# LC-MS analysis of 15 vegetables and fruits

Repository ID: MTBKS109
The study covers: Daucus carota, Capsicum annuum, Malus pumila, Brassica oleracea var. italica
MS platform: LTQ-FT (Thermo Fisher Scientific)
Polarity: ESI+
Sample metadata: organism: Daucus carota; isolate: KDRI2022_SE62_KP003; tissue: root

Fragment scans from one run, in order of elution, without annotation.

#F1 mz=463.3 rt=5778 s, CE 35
157.0 (14) / 191.1 (11) / 195.0 (29) / 210.1 (15) / 261.1 (18) / 292.2 (18) / 319.4 (10) / 366.8 (13) / 403.4 (14) / 406.6 (17) / 407.5 (12) / 408.2 (11) / 414.9 (12) / 417.3 (30) / 419.1 (14) / 445.2 (28) / 446.2 (100) / 447.0 (16)

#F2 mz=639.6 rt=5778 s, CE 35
205.0 (20) / 311.6 (12) / 369.3 (44) / 371.3 (53) / 387.2 (32) / 389.2 (89) / 393.4 (13) / 406.5 (34) / 407.2 (31) / 477.1 (12) / 573.4 (11) / 579.6 (12) / 603.2 (20) / 607.3 (14) / 611.4 (51) / 620.9 (33) / 621.6 (100) / 622.4 (14)

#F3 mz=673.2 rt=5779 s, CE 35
266.3 (14) / 339.1 (15) / 373.3 (16) / 392.2 (15) / 417.7 (21) / 427.5 (16) / 517.7 (29) / 526.2 (15) / 550.3 (15) / 581.2 (17) / 613.5 (18) / 617.3 (14) / 626.6 (16) / 629.5 (14) / 637.3 (14) / 654.4 (100) / 655.1 (58) / 656.0 (29)

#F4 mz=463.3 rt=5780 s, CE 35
139.0 (30) / 177.9 (20) / 217.3 (26) / 301.2 (22) / 315.3 (38) / 325.6 (32) / 329.1 (35) / 337.2 (25) / 359.3 (23) / 375.3 (41) / 377.4 (40) / 405.3 (67) / 417.3 (28) / 419.6 (53) / 427.4 (23) / 443.7 (23) / 445.1 (100) / 446.7 (24)

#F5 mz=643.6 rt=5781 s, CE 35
293.2 (21) / 297.2 (25) / 335.2 (46) / 337.6 (16) / 388.2 (19) / 457.5 (27) / 465.4 (16) / 478.6 (19) / 483.0 (22) / 517.4 (18) / 569.3 (17) / 571.4 (20) / 582.7 (22) / 585.3 (48) / 597.5 (22) / 608.4 (21) / 625.4 (87) / 626.4 (100)

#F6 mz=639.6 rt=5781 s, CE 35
201.0 (11) / 311.2 (10) / 330.4 (9) / 365.2 (8) / 368.7 (9) / 369.4 (13) / 371.1 (36) / 387.3 (19) / 389.2 (87) / 406.8 (36) / 477.4 (9) / 516.3 (10) / 565.2 (10) / 579.2 (15) / 598.0 (10) / 607.3 (10) / 611.5 (53) / 621.4 (100)

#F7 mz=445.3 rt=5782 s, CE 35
154.9 (33) / 159.3 (13) / 183.0 (100) / 209.0 (20) / 245.2 (44) / 255.1 (16) / 263.2 (57) / 291.5 (23) / 297.2 (41) / 301.3 (15) / 311.0 (17) / 313.3 (19) / 323.2 (15) / 333.0 (30) / 341.0 (14) / 409.3 (20) / 427.1 (97) / 429.1 (17)

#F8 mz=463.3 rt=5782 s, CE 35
211.2 (25) / 271.4 (13) / 301.2 (13) / 334.5 (10) / 337.2 (23) / 359.5 (13) / 363.5 (12) / 377.1 (15) / 399.6 (12) / 401.3 (18) / 403.4 (31) / 405.3 (32) / 417.4 (11) / 423.4 (15) / 429.5 (12) / 444.6 (24) / 445.4 (100) / 446.6 (12)

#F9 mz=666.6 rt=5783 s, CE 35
369.5 (18) / 396.2 (18) / 512.3 (13) / 534.8 (20) / 546.2 (29) / 550.6 (21) / 553.5 (32) / 554.4 (41) / 580.5 (18) / 608.3 (26) / 609.3 (35) / 610.3 (83) / 613.0 (16) / 614.0 (12) / 629.9 (24) / 631.0 (18) / 648.4 (100) / 649.2 (59)

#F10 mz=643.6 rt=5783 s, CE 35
295.4 (15) / 311.1 (12) / 335.4 (26) / 410.9 (14) / 419.5 (15) / 444.9 (16) / 446.3 (14) / 451.5 (15) / 555.2 (14) / 569.4 (12) / 576.2 (23) / 581.9 (36) / 598.1 (20) / 608.3 (25) / 611.3 (21) / 612.0 (15) / 625.4 (100) / 626.3 (26)

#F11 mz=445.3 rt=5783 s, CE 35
154.9 (43) / 183.0 (100) / 192.2 (31) / 223.0 (23) / 228.1 (24) / 245.2 (39) / 257.3 (29) / 263.4 (78) / 277.2 (37) / 297.2 (42) / 301.0 (23) / 317.3 (41) / 333.3 (63) / 357.2 (31) / 399.2 (27) / 400.4 (29) / 427.6 (64) / 428.9 (53)

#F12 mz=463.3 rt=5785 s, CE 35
134.8 (13) / 181.0 (8) / 192.9 (19) / 195.0 (12) / 209.1 (11) / 307.1 (8) / 315.3 (8) / 337.3 (11) / 347.2 (11) / 353.9 (7) / 381.1 (10) / 399.6 (7) / 401.9 (13) / 403.3 (11) / 404.0 (10) / 419.5 (6) / 445.4 (100) / 446.2 (10)

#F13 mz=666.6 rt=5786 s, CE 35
308.1 (24) / 418.6 (29) / 462.1 (27) / 464.1 (40) / 465.7 (23) / 505.2 (27) / 551.4 (23) / 554.5 (25) / 592.5 (29) / 609.2 (43) / 610.3 (93) / 620.2 (25) / 621.7 (22) / 631.1 (35) / 640.3 (24) / 648.2 (36) / 648.8 (100) / 649.7 (34)

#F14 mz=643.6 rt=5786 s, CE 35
267.2 (11) / 279.4 (13) / 307.0 (23) / 338.2 (13) / 346.2 (20) / 375.4 (15) / 377.4 (15) / 437.4 (12) / 456.8 (21) / 482.6 (12) / 487.4 (12) / 497.4 (27) / 555.6 (18) / 569.1 (12) / 583.3 (16) / 607.4 (57) / 619.6 (11) / 625.4 (100)

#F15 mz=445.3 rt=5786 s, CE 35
136.9 (10) / 154.9 (33) / 182.9 (85) / 185.0 (15) / 213.1 (20) / 219.9 (11) / 240.8 (11) / 245.2 (35) / 255.1 (21) / 263.2 (74) / 300.1 (19) / 317.3 (21) / 364.4 (12) / 399.8 (11) / 401.4 (12) / 407.1 (16) / 427.3 (100) / 429.0 (20)

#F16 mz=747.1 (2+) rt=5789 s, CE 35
295.2 (6) / 309.1 (9) / 385.2 (7) / 397.1 (13) / 454.3 (9) / 463.7 (6) / 469.3 (18) / 527.2 (7) / 547.4 (8) / 581.3 (7) / 651.4 (7) / 655.3 (8) / 661.1 (7) / 673.3 (6) / 701.0 (8) / 703.2 (12) / 728.4 (27) / 729.4 (100)

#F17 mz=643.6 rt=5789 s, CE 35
259.5 (5) / 353.1 (6) / 377.3 (5) / 405.0 (5) / 415.2 (6) / 433.4 (5) / 458.8 (6) / 459.4 (100) / 557.5 (6) / 563.2 (5) / 572.2 (7) / 581.4 (11) / 595.6 (5) / 608.1 (6) / 609.3 (9) / 625.9 (9) / 626.6 (16) / 627.3 (5)

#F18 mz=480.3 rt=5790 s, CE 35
169.0 (14) / 199.3 (9) / 211.1 (14) / 264.4 (10) / 329.4 (12) / 359.4 (16) / 381.2 (11) / 394.4 (16) / 417.3 (11) / 420.2 (11) / 424.4 (13) / 431.2 (11) / 444.4 (22) / 448.4 (11) / 450.6 (25) / 461.4 (45) / 462.3 (100) / 463.5 (23)

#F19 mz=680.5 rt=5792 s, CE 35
217.0 (20) / 289.3 (20) / 355.2 (23) / 377.1 (19) / 466.4 (19) / 492.3 (23) / 499.1 (27) / 590.5 (18) / 606.1 (46) / 611.4 (19) / 614.1 (29) / 617.7 (34) / 627.2 (26) / 634.2 (29) / 644.3 (29) / 648.6 (19) / 662.1 (100) / 663.1 (60)

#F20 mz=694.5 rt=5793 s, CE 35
607.3 (9) / 663.3 (100) / 676.1 (4)

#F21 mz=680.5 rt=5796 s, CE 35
321.4 (20) / 324.2 (21) / 436.5 (12) / 556.6 (13) / 566.1 (22) / 574.2 (11) / 585.8 (19) / 590.0 (12) / 595.6 (33) / 599.2 (23) / 606.7 (12) / 633.9 (28) / 634.5 (13) / 643.8 (16) / 648.4 (11) / 661.4 (30) / 662.3 (60) / 663.1 (100)

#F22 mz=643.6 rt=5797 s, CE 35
336.2 (4) / 371.5 (3) / 373.3 (3) / 386.1 (3) / 388.3 (3) / 415.2 (4) / 429.6 (3) / 453.7 (4) / 455.8 (3) / 459.1 (100) / 475.5 (3) / 549.0 (3) / 581.3 (3) / 584.2 (3) / 600.3 (4) / 609.0 (3) / 626.4 (11) / 627.1 (15)

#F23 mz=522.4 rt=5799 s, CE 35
184.0 (40) / 504.4 (100)

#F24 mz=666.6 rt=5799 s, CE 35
373.3 (10) / 377.3 (14) / 439.3 (15) / 467.4 (11) / 475.2 (18) / 477.3 (10) / 488.7 (12) / 501.4 (12) / 521.3 (10) / 599.6 (10) / 604.5 (16) / 608.1 (13) / 612.3 (12) / 613.6 (10) / 621.5 (13) / 649.5 (100) / 650.3 (16) / 651.2 (15)

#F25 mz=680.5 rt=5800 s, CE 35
267.0 (10) / 331.9 (9) / 345.3 (12) / 372.3 (9) / 472.4 (9) / 524.1 (9) / 545.6 (9) / 547.5 (25) / 580.0 (8) / 602.5 (10) / 613.3 (10) / 616.6 (8) / 620.5 (11) / 621.6 (10) / 636.0 (15) / 643.3 (8) / 652.8 (9) / 662.7 (100)

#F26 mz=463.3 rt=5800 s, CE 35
215.0 (28) / 228.2 (49) / 241.2 (22) / 259.1 (22) / 301.2 (27) / 357.3 (19) / 362.7 (34) / 365.8 (48) / 384.5 (26) / 386.3 (38) / 387.4 (29) / 395.5 (20) / 400.9 (19) / 406.4 (43) / 444.5 (25) / 445.6 (83) / 446.4 (100) / 447.3 (47)

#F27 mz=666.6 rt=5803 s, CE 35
255.2 (12) / 395.3 (15) / 410.4 (13) / 437.2 (13) / 457.6 (25) / 465.2 (13) / 507.5 (25) / 509.4 (18) / 575.8 (16) / 579.2 (11) / 593.0 (17) / 600.1 (24) / 611.5 (29) / 621.3 (22) / 623.4 (21) / 649.3 (100) / 649.9 (17) / 660.6 (15)

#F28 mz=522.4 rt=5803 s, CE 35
184.0 (38) / 476.3 (2) / 504.5 (100)

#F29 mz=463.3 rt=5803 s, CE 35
188.9 (27) / 208.9 (18) / 261.9 (33) / 280.3 (19) / 281.2 (18) / 285.7 (27) / 318.7 (31) / 338.6 (28) / 354.9 (30) / 375.7 (26) / 393.2 (30) / 418.2 (38) / 419.2 (19) / 420.2 (27) / 421.4 (18) / 445.8 (100) / 446.8 (28) / 455.7 (31)

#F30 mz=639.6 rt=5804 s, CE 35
201.2 (6) / 205.0 (7) / 246.9 (10) / 287.1 (9) / 337.2 (7) / 369.2 (16) / 371.2 (12) / 373.3 (6) / 387.0 (25) / 389.3 (80) / 391.1 (7) / 406.7 (41) / 429.8 (10) / 465.4 (7) / 551.4 (7) / 611.4 (23) / 621.4 (100) / 622.6 (8)

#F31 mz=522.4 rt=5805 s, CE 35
184.0 (45) / 477.3 (2) / 504.4 (100)

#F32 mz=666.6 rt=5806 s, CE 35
283.0 (11) / 323.0 (12) / 355.1 (11) / 358.9 (11) / 396.8 (11) / 398.6 (14) / 407.2 (22) / 417.2 (15) / 421.0 (11) / 463.2 (14) / 487.3 (21) / 535.2 (14) / 611.6 (18) / 626.2 (12) / 639.5 (20) / 649.3 (100) / 650.4 (27) / 658.8 (12)

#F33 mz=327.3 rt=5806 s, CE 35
129.0 (4) / 198.9 (2) / 200.0 (2) / 213.1 (3) / 214.1 (6) / 228.1 (3) / 249.2 (3) / 250.3 (7) / 282.2 (8) / 292.2 (4) / 310.2 (100)

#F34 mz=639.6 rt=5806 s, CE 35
205.1 (6) / 311.4 (9) / 353.3 (9) / 369.2 (12) / 371.4 (20) / 373.3 (7) / 387.3 (30) / 389.3 (100) / 405.1 (9) / 406.8 (50) / 431.2 (6) / 509.2 (12) / 523.3 (9) / 552.0 (7) / 579.3 (20) / 611.5 (27) / 621.5 (86) / 622.8 (6)

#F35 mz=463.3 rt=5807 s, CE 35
153.1 (10) / 195.0 (16) / 233.4 (14) / 264.3 (16) / 266.3 (14) / 275.5 (13) / 338.1 (37) / 352.5 (10) / 388.3 (13) / 390.3 (18) / 391.9 (8) / 403.3 (10) / 406.4 (23) / 415.0 (14) / 428.4 (26) / 445.3 (19) / 446.5 (100) / 463.5 (8)

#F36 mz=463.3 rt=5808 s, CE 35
154.8 (18) / 212.9 (19) / 218.3 (11) / 272.1 (11) / 331.2 (14) / 337.3 (30) / 357.5 (17) / 375.5 (27) / 389.2 (16) / 391.2 (29) / 401.3 (11) / 403.2 (17) / 417.5 (15) / 427.8 (12) / 429.1 (23) / 433.2 (20) / 445.3 (100) / 454.0 (13)

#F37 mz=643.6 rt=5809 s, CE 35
197.0 (11) / 223.9 (16) / 309.0 (20) / 329.1 (20) / 336.6 (13) / 367.4 (23) / 415.2 (16) / 445.9 (17) / 450.1 (16) / 455.3 (16) / 511.3 (13) / 555.2 (30) / 580.3 (18) / 583.7 (13) / 590.5 (15) / 608.1 (16) / 625.2 (100) / 626.5 (17)

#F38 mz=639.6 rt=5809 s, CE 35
219.0 (11) / 248.8 (6) / 313.3 (8) / 341.3 (7) / 369.3 (15) / 371.2 (13) / 387.2 (31) / 389.2 (72) / 406.8 (40) / 408.3 (6) / 419.2 (6) / 449.2 (8) / 481.5 (7) / 579.4 (8) / 597.5 (8) / 611.5 (33) / 620.5 (7) / 621.5 (100)

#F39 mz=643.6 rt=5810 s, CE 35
309.2 (4) / 316.3 (6) / 335.4 (13) / 381.4 (4) / 392.2 (5) / 459.2 (100) / 474.5 (4) / 476.2 (4) / 505.3 (5) / 526.1 (5) / 570.4 (5) / 577.4 (8) / 583.6 (5) / 591.0 (5) / 599.2 (5) / 612.7 (12) / 626.4 (18) / 627.3 (22)

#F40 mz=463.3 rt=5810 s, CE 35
154.1 (8) / 161.1 (9) / 195.0 (20) / 207.0 (24) / 209.1 (19) / 233.2 (10) / 287.2 (9) / 295.2 (9) / 337.4 (30) / 351.5 (11) / 389.0 (16) / 403.3 (11) / 405.3 (38) / 416.2 (9) / 417.4 (12) / 421.5 (17) / 427.5 (19) / 445.3 (100)

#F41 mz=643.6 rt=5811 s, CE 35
257.6 (23) / 299.7 (23) / 319.5 (18) / 335.3 (64) / 337.1 (31) / 371.1 (28) / 372.3 (41) / 390.2 (32) / 408.3 (39) / 425.7 (31) / 554.4 (40) / 579.5 (21) / 588.9 (28) / 594.2 (26) / 600.6 (18) / 607.4 (22) / 625.4 (100) / 626.1 (50)

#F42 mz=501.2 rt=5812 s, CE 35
281.2 (11) / 311.1 (15) / 333.4 (10) / 341.4 (9) / 342.9 (9) / 359.6 (19) / 369.2 (16) / 370.9 (11) / 403.2 (10) / 405.4 (9) / 412.9 (27) / 418.6 (10) / 427.6 (13) / 456.2 (9) / 466.8 (9) / 482.7 (100) / 483.4 (79) / 484.4 (13)

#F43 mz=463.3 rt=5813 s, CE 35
153.1 (10) / 183.0 (14) / 193.0 (25) / 229.1 (7) / 261.1 (8) / 329.2 (17) / 333.4 (9) / 367.3 (10) / 375.5 (9) / 387.4 (9) / 388.1 (8) / 392.3 (21) / 402.6 (10) / 403.4 (12) / 405.5 (34) / 419.3 (38) / 444.1 (8) / 445.3 (100)

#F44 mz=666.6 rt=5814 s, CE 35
314.1 (15) / 332.1 (19) / 443.0 (27) / 464.9 (16) / 539.9 (16) / 546.0 (23) / 553.4 (70) / 554.3 (25) / 602.7 (23) / 608.4 (31) / 609.2 (40) / 610.0 (44) / 610.6 (50) / 631.3 (36) / 635.5 (15) / 648.6 (100) / 649.6 (28) / 652.1 (15)

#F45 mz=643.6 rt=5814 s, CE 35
192.4 (20) / 255.1 (26) / 293.3 (27) / 307.3 (25) / 383.0 (24) / 403.2 (27) / 460.1 (36) / 516.0 (39) / 532.2 (31) / 569.5 (20) / 590.3 (24) / 593.3 (45) / 597.0 (26) / 599.6 (25) / 608.0 (100) / 625.5 (58) / 626.4 (39) / 643.8 (44)

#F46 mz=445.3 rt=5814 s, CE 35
149.0 (29) / 154.9 (39) / 182.9 (100) / 193.0 (27) / 195.1 (23) / 213.2 (45) / 238.4 (21) / 245.3 (29) / 263.3 (99) / 306.8 (20) / 317.1 (35) / 323.1 (39) / 371.9 (44) / 391.3 (20) / 402.7 (31) / 426.8 (30) / 427.4 (36) / 428.9 (23)

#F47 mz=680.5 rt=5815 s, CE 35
227.0 (12) / 324.3 (12) / 329.3 (20) / 345.5 (16) / 359.5 (11) / 385.5 (11) / 447.3 (14) / 501.3 (23) / 519.4 (12) / 523.4 (13) / 551.1 (28) / 580.8 (13) / 601.2 (20) / 617.9 (21) / 621.3 (11) / 645.6 (52) / 663.4 (100) / 664.4 (16)

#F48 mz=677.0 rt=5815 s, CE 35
297.1 (16) / 315.2 (23) / 367.0 (16) / 369.4 (23) / 375.3 (17) / 420.3 (19) / 445.5 (18) / 509.4 (19) / 523.9 (15) / 546.9 (49) / 613.7 (27) / 616.3 (27) / 622.8 (22) / 631.0 (41) / 633.1 (18) / 641.1 (55) / 658.5 (100) / 659.5 (40)

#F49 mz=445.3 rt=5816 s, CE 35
137.1 (16) / 179.4 (22) / 183.0 (100) / 201.1 (16) / 245.1 (31) / 263.2 (30) / 280.0 (17) / 291.3 (23) / 333.2 (35) / 343.5 (15) / 357.2 (15) / 371.8 (29) / 384.6 (15) / 385.5 (18) / 411.2 (22) / 415.2 (15) / 427.2 (94) / 428.8 (48)

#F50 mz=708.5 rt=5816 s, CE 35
607.2 (14) / 663.3 (100)

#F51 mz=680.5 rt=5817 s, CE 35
317.2 (34) / 345.6 (30) / 479.5 (25) / 490.3 (26) / 491.2 (46) / 501.3 (32) / 521.2 (26) / 546.4 (26) / 591.6 (29) / 619.4 (31) / 621.4 (50) / 631.5 (100) / 632.6 (49) / 647.5 (25) / 649.6 (27) / 658.4 (37) / 663.5 (63) / 664.1 (30)

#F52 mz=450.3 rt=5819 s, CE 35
161.2 (14) / 190.8 (9) / 277.5 (15) / 294.0 (18) / 298.5 (17) / 300.2 (11) / 324.5 (14) / 327.0 (9) / 335.2 (15) / 348.5 (36) / 361.5 (11) / 374.3 (12) / 394.4 (12) / 400.9 (15) / 404.7 (34) / 414.6 (15) / 432.3 (100) / 435.1 (13)

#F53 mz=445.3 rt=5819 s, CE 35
182.9 (100) / 191.1 (45) / 209.1 (31) / 235.1 (50) / 244.9 (34) / 263.1 (57) / 271.3 (27) / 311.1 (69) / 317.1 (34) / 329.0 (29) / 363.7 (28) / 372.0 (48) / 375.1 (35) / 389.2 (40) / 399.3 (34) / 401.3 (36) / 427.3 (85) / 428.5 (40)

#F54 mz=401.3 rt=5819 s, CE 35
126.9 (16) / 132.9 (14) / 144.9 (21) / 150.9 (41) / 152.9 (3) / 238.9 (18) / 257.3 (8) / 271.2 (5) / 311.2 (3) / 312.5 (4) / 313.2 (3) / 326.9 (7) / 335.1 (100) / 338.2 (4) / 364.9 (5) / 369.8 (3) / 382.9 (34) / 383.7 (12)

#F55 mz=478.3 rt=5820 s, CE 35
153.0 (10) / 159.0 (3) / 173.0 (10) / 187.0 (9) / 197.1 (3) / 215.2 (23) / 231.0 (3) / 233.1 (100) / 332.8 (24) / 337.5 (4) / 365.4 (3) / 374.2 (3) / 378.3 (3) / 420.2 (2) / 437.1 (3) / 459.5 (11) / 460.4 (7) / 461.3 (4)

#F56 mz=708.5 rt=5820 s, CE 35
607.3 (14) / 662.6 (5) / 663.3 (100)

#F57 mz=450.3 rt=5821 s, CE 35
139.9 (14) / 157.3 (11) / 200.1 (8) / 228.4 (28) / 236.1 (13) / 249.2 (21) / 252.3 (8) / 290.6 (9) / 348.4 (10) / 365.7 (13) / 374.5 (8) / 379.3 (11) / 392.0 (17) / 407.3 (15) / 414.4 (12) / 418.7 (13) / 431.1 (7) / 432.3 (100)

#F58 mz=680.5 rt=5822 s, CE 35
301.1 (22) / 352.1 (18) / 361.2 (22) / 394.2 (19) / 413.4 (20) / 430.3 (20) / 436.8 (17) / 566.6 (19) / 598.9 (24) / 613.2 (22) / 616.7 (42) / 617.4 (29) / 622.6 (22) / 636.3 (42) / 639.0 (29) / 661.7 (25) / 662.5 (97) / 663.4 (100)

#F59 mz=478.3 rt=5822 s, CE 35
143.1 (3) / 153.0 (4) / 187.2 (3) / 191.1 (3) / 203.0 (3) / 215.1 (17) / 233.1 (100) / 332.1 (2) / 332.9 (9) / 333.5 (3) / 404.4 (2) / 419.3 (4) / 420.2 (3) / 436.1 (2) / 447.0 (4) / 459.4 (2) / 460.4 (14) / 461.3 (3)

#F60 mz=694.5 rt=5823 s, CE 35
607.3 (6) / 663.3 (100)
